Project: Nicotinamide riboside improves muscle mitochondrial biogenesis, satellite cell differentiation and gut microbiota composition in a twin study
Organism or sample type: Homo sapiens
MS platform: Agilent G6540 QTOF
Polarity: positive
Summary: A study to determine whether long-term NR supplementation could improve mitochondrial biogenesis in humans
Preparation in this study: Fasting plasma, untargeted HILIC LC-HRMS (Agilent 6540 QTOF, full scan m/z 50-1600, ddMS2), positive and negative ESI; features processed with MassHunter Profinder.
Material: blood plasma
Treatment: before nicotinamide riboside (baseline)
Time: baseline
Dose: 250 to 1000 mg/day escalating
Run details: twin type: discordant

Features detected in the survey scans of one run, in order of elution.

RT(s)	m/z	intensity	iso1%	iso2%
93	538.537	4.1e2	-	-
93	365.344	4.0e2	-	-
93	713.100	3.9e2	-	-
94	935.614	8.5e2	-	-
94	469.393	8.5e2	-	-
94	336.319	8.4e2	-	-
94	312.155	6.9e2	-	-
94	615.485	5.6e2	-	-
94	515.411	4.4e2	-	-
95	194.118	2.2e3	-	-
95	247.145	1.5e3	-	-
95	337.141	8.1e2	-	-
95	146.027	7.2e2	-	-
95	679.509	6.3e2	-	-
95	136.049	5.7e2	-	-
95	299.137	5.1e2	-	-
95	584.260	4.1e2	-	-
95	362.759	1.2e3	39	-
95	245.158	9.9e2	-	-
95	168.122	7.5e2	-	-
95	506.265	7.3e2	-	-
95	283.128	6.9e2	-	-
95	89.059	4.8e2	-	-
95	266.110	4.7e2	-	-
95	382.139	4.1e2	-	-
95	367.224	3.9e2	-	-
96	464.283	9.2e2	-	-
96	243.134	6.9e2	-	-
96	210.160	6.2e2	-	-
96	213.144	5.4e2	-	-
96	156.112	5.0e2	-	-
96	131.162	4.1e2	-	-
96	585.226	6.4e2	-	-
96	659.513	5.3e2	-	-
96	195.185	4.2e2	-	-
97	290.160	4.4e2	-	-
97	408.180	4.2e2	-	-
98	540.366	8.7e2	-	-
98	391.341	8.1e2	-	-
98	541.367	5.7e2	-	-
